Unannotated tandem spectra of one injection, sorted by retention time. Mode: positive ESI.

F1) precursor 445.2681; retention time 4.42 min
peak_mz:
395.2773, 409.2930, 410.2965, 445.2698
Rel. Int.:
2, 100, 15, 54

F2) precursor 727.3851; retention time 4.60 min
peak_mz:
59.0613, 88.1125, 727.3819
Rel. Int.:
100, 3, 18

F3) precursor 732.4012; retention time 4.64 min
peak_mz:
71.0497, 83.0498, 101.0600, 189.0314, 241.0625, 245.0940, 401.2090, 402.2132, 701.3583, 702.3616
Rel. Int.:
9, 36, 9, 100, 42, 49, 91, 11, 84, 22

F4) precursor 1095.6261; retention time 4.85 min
peak_mz:
86.0970, 91.9323, 184.0738, 427.3038, 428.3073, 691.3143, 692.3162
Rel. Int.:
4, 3, 13, 100, 16, 40, 13

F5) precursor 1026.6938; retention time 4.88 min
peak_mz:
86.0970, 88.0762, 91.9301, 106.0866, 184.0738, 340.3556, 358.3685, 359.3717, 691.3158, 692.3170
Rel. Int.:
6, 4, 3, 2, 22, 2, 100, 15, 19, 14

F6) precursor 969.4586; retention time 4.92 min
peak_mz:
86.0970, 91.9330, 104.1076, 125.0000, 184.0739, 301.1415, 691.1935, 691.3141, 692.3199, 781.9969
Rel. Int.:
9, 10, 4, 3, 46, 4, 4, 100, 24, 4

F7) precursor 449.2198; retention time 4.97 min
peak_mz:
59.0613, 91.9308, 149.0235, 150.0270, 377.2666, 378.2701, 413.2462, 449.2201
Rel. Int.:
100, 3, 11, 5, 31, 5, 3, 22

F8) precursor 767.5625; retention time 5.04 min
peak_mz:
59.0613, 80.9485, 82.9456, 91.9297, 102.1283, 357.2386, 395.2280, 395.2771, 396.2819, 714.9303
Rel. Int.:
28, 3, 4, 11, 4, 3, 3, 100, 16, 3

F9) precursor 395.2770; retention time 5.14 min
peak_mz:
59.0613, 89.0601, 91.9321, 195.1229, 395.2774
Rel. Int.:
72, 2, 2, 2, 100

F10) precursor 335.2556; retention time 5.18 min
peak_mz:
57.0706, 67.0550, 69.0705, 81.0703, 83.0862, 91.9329, 97.1018, 133.1007, 149.0237, 335.2561
Rel. Int.:
10, 13, 9, 10, 12, 17, 12, 11, 15, 100

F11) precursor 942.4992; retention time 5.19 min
peak_mz:
86.0972, 104.1075, 125.0001, 184.0738, 185.0770, 203.1070, 259.1694, 260.1728, 942.4998
Rel. Int.:
21, 4, 13, 100, 6, 6, 26, 3, 17

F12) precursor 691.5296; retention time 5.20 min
peak_mz:
59.0611, 76.9491, 91.9323, 101.0407, 195.0418, 200.9895, 331.0869, 379.2641, 453.3005, 691.5289
Rel. Int.:
1, 1, 2, 1, 2, 2, 1, 3, 5, 100

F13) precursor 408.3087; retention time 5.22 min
peak_mz:
81.0192, 94.0270, 150.0893, 164.1048, 178.1205, 206.1519, 221.1753, 236.1623, 250.1780, 266.1729
Rel. Int.:
100, 42, 11, 13, 12, 13, 53, 13, 89, 29

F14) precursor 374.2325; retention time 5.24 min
peak_mz:
69.0706, 81.0705, 83.0861, 95.0860, 321.2401, 334.3082, 335.2560, 336.2593, 337.2623, 374.2335
Rel. Int.:
5, 4, 4, 4, 4, 4, 100, 52, 12, 19

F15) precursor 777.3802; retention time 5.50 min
peak_mz:
59.0613, 88.1128, 89.1161, 777.3915
Rel. Int.:
40, 100, 11, 4

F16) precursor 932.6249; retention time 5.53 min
peak_mz:
161.0965, 164.0711, 184.0737, 188.0831, 203.1071, 219.1746, 259.1695, 260.1727, 932.6285
Rel. Int.:
3, 2, 6, 3, 21, 3, 100, 10, 2

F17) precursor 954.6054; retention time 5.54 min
peak_mz:
86.0971, 91.9315, 125.0001, 184.0737, 185.0772, 301.1783, 369.2033, 443.2403, 677.4033, 703.4167
Rel. Int.:
23, 4, 10, 100, 4, 8, 8, 9, 12, 10

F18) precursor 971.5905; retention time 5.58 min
peak_mz:
86.0971, 125.0004, 184.0737, 185.0778, 259.1703, 529.2761, 693.3979, 715.5148, 716.5183, 971.5867
Rel. Int.:
25, 11, 86, 5, 5, 7, 7, 11, 5, 100

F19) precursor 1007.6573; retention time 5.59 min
peak_mz:
71.0736, 86.0972, 91.9313, 104.1076, 125.0001, 184.0737, 185.0772
Rel. Int.:
4, 27, 10, 2, 16, 100, 7

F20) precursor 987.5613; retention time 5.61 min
peak_mz:
71.0736, 86.0972, 91.9306, 124.9998, 184.0737, 185.0781, 697.5013, 729.5319, 730.5327, 987.5626
Rel. Int.:
3, 28, 6, 14, 100, 2, 4, 7, 4, 100

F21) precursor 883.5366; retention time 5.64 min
peak_mz:
86.0972, 91.9298, 125.0001, 184.0736, 219.1746, 323.1383, 441.2008, 487.1653, 815.5562, 883.5368
Rel. Int.:
23, 14, 11, 100, 12, 3, 22, 19, 4, 43

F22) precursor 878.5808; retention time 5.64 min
peak_mz:
83.0498, 86.0970, 107.0495, 163.1119, 184.0736, 219.1741, 415.1760, 471.2386, 527.3024, 637.2997
Rel. Int.:
29, 29, 42, 80, 100, 44, 61, 42, 64, 41

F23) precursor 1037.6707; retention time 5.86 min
peak_mz:
86.0970, 91.9280, 91.9338, 125.0000, 184.0738, 185.0762, 259.1693, 580.0040, 933.5861, 934.5867
Rel. Int.:
26, 5, 5, 16, 100, 4, 11, 3, 22, 11

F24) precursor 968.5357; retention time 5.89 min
peak_mz:
86.0970, 125.0001, 184.0736, 185.0775, 968.5322
Rel. Int.:
21, 12, 100, 2, 16

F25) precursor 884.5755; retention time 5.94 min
peak_mz:
86.0972, 91.9280, 91.9344, 125.0000, 184.0737, 185.0768, 284.0805, 407.1899, 484.7052, 866.5538
Rel. Int.:
18, 7, 6, 12, 100, 2, 2, 3, 2, 4

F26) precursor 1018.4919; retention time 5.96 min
peak_mz:
86.0971, 91.9315, 125.0001, 184.0737, 185.0766, 1018.4832
Rel. Int.:
24, 7, 16, 100, 2, 19

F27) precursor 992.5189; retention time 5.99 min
peak_mz:
71.0735, 86.0971, 125.0006, 146.9817, 184.0737, 185.0769, 685.4996, 699.5167, 700.5186, 992.5146
Rel. Int.:
3, 26, 14, 3, 100, 3, 4, 20, 8, 32

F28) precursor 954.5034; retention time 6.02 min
peak_mz:
71.0737, 86.0972, 125.0002, 184.0737, 185.0771, 918.5076, 954.4950
Rel. Int.:
2, 21, 13, 100, 6, 2, 9

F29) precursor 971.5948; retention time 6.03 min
peak_mz:
86.0971, 125.0001, 184.0737, 219.1746, 857.4443, 858.4518, 859.4524, 869.5208, 897.5129, 898.5173
Rel. Int.:
23, 16, 100, 11, 9, 11, 8, 10, 62, 27

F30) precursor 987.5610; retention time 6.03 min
peak_mz:
86.0971, 91.9323, 125.0000, 184.0737, 185.0763, 198.0896, 874.4232, 913.4857, 914.4887, 987.5473
Rel. Int.:
27, 8, 17, 100, 4, 3, 7, 52, 31, 14

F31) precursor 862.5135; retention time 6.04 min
peak_mz:
60.0817, 86.0971, 91.9311, 125.0001, 184.0737, 862.5103
Rel. Int.:
3, 20, 5, 12, 100, 12

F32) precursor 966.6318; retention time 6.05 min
peak_mz:
86.0970, 163.0392, 163.1120, 184.0738, 203.1072, 219.1019, 219.1748, 259.1696, 260.1737, 745.3931
Rel. Int.:
9, 58, 9, 51, 24, 90, 23, 100, 11, 8

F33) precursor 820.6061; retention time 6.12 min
peak_mz:
60.0815, 86.0971, 91.9284, 91.9345, 124.9998, 184.0738, 198.0890, 784.5818, 802.5930
Rel. Int.:
2, 17, 5, 3, 7, 100, 11, 6, 8

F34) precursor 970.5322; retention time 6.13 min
peak_mz:
86.0971, 91.9326, 98.9846, 125.0002, 184.0737, 185.0773, 897.5143, 970.5311
Rel. Int.:
23, 3, 3, 13, 100, 7, 6, 17

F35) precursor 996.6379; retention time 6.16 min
peak_mz:
86.0972, 91.9319, 125.0001, 184.0738, 185.0777, 203.1072, 219.1746, 259.1696, 260.1732
Rel. Int.:
10, 6, 6, 54, 5, 21, 4, 100, 10

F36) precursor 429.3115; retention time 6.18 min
peak_mz:
59.0612, 98.0970, 156.1384, 174.1492, 297.2801, 376.3187, 390.3347, 391.3379, 392.3405, 429.3120
Rel. Int.:
7, 4, 5, 18, 7, 7, 100, 73, 19, 27

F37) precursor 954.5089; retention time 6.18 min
peak_mz:
86.0971, 91.9299, 125.0001, 184.0737, 185.0772, 954.5084
Rel. Int.:
26, 5, 12, 100, 4, 13

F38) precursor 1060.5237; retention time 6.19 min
peak_mz:
86.0972, 125.0003, 184.0737, 185.0775, 198.0898, 1023.5322, 1024.5349, 1060.5264
Rel. Int.:
21, 13, 100, 8, 3, 2, 5, 13

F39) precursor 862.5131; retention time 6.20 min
peak_mz:
60.0816, 86.0972, 91.9312, 125.0001, 184.0738, 862.5108
Rel. Int.:
3, 21, 3, 9, 100, 16

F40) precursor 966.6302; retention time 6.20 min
peak_mz:
86.0969, 91.9320, 161.0960, 184.0738, 188.0835, 203.1070, 219.1744, 259.1695, 260.1728
Rel. Int.:
3, 2, 2, 12, 2, 18, 6, 100, 12

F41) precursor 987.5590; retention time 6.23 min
peak_mz:
86.0972, 91.9275, 91.9340, 124.9999, 184.0737, 185.0767, 870.2734, 954.5533, 955.5637, 987.5724
Rel. Int.:
29, 8, 12, 18, 100, 3, 3, 11, 3, 51

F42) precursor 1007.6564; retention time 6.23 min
peak_mz:
76.0174, 86.0970, 91.9330, 109.1013, 125.0000, 134.1303, 184.0738, 366.3038, 483.7909
Rel. Int.:
2, 21, 7, 3, 15, 2, 100, 3, 3

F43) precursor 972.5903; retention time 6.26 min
peak_mz:
86.0971, 91.9287, 125.0001, 184.0737, 185.0777, 369.2030, 939.5964, 972.5775
Rel. Int.:
20, 5, 12, 100, 8, 3, 6, 20

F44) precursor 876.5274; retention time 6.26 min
peak_mz:
86.0972, 91.9278, 91.9335, 125.0001, 184.0737, 185.0778, 198.0898, 876.5299
Rel. Int.:
18, 3, 3, 11, 100, 3, 2, 12

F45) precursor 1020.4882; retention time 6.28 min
peak_mz:
86.0971, 91.9307, 125.0002, 184.0737, 185.0773, 1020.4895
Rel. Int.:
21, 4, 14, 100, 6, 16

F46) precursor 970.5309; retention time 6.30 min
peak_mz:
71.0735, 86.0971, 125.0001, 184.0736, 185.0771, 970.5311
Rel. Int.:
2, 21, 12, 100, 7, 17

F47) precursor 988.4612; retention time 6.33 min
peak_mz:
86.0971, 91.9298, 104.1073, 125.0004, 184.0736, 198.0897, 988.4498
Rel. Int.:
29, 6, 3, 16, 100, 3, 26

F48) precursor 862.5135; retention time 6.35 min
peak_mz:
60.0816, 86.0971, 125.0001, 184.0737, 185.0776, 862.5143
Rel. Int.:
3, 16, 9, 100, 3, 12

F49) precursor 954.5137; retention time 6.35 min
peak_mz:
86.0971, 91.9316, 104.1072, 125.0002, 184.0737, 185.0768, 954.5150
Rel. Int.:
22, 7, 4, 12, 100, 4, 17

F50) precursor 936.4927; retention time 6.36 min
peak_mz:
71.0737, 86.0971, 91.9280, 91.9343, 125.0004, 184.0736, 185.0772, 635.2393, 725.0818, 936.5012
Rel. Int.:
2, 23, 8, 7, 11, 100, 4, 2, 2, 18

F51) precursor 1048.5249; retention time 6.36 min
peak_mz:
86.0972, 125.0001, 184.0737, 185.0774, 1048.5249
Rel. Int.:
21, 13, 100, 7, 15

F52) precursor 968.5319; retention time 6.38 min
peak_mz:
86.0971, 104.1074, 125.0001, 184.0737, 185.0775, 968.5340
Rel. Int.:
19, 3, 10, 100, 4, 17

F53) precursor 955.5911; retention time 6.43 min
peak_mz:
86.0971, 91.9301, 98.9844, 125.0001, 184.0737, 185.0782, 219.1742, 301.1786, 369.2062, 955.5946
Rel. Int.:
21, 4, 2, 11, 100, 4, 5, 2, 3, 47

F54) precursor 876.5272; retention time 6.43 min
peak_mz:
86.0971, 91.9305, 125.0004, 184.0737, 185.0765, 198.0886, 876.5269
Rel. Int.:
19, 7, 10, 100, 4, 5, 13

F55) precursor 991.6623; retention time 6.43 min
peak_mz:
71.0735, 86.0971, 91.9292, 125.0003, 184.0737, 185.0772, 699.5184
Rel. Int.:
2, 27, 7, 13, 100, 7, 9

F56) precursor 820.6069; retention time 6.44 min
peak_mz:
60.0815, 86.0972, 91.9293, 125.0002, 184.0736, 185.0773, 784.5781, 802.5934, 803.5961
Rel. Int.:
3, 17, 6, 10, 100, 5, 4, 8, 3

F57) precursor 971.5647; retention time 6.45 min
peak_mz:
86.0971, 91.9310, 98.9844, 104.1069, 125.0001, 184.0736, 185.0774, 971.5618
Rel. Int.:
20, 2, 2, 2, 11, 100, 7, 46

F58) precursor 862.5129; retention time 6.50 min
peak_mz:
60.0816, 86.0971, 91.9325, 125.0001, 184.0736, 185.0772, 862.5134
Rel. Int.:
3, 18, 2, 9, 100, 3, 11

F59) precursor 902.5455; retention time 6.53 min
peak_mz:
86.0971, 125.0001, 184.0737, 185.0769, 643.4954, 644.4964, 902.5450
Rel. Int.:
20, 11, 100, 5, 2, 2, 9

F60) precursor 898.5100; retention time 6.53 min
peak_mz:
86.0971, 125.0002, 146.9817, 184.0736, 185.0775, 643.4916, 644.4916, 848.5445, 866.5598, 880.5801
Rel. Int.:
22, 9, 4, 100, 5, 12, 3, 2, 2, 4

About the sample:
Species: Homo sapiens
MS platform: Q-Exactive
Preparation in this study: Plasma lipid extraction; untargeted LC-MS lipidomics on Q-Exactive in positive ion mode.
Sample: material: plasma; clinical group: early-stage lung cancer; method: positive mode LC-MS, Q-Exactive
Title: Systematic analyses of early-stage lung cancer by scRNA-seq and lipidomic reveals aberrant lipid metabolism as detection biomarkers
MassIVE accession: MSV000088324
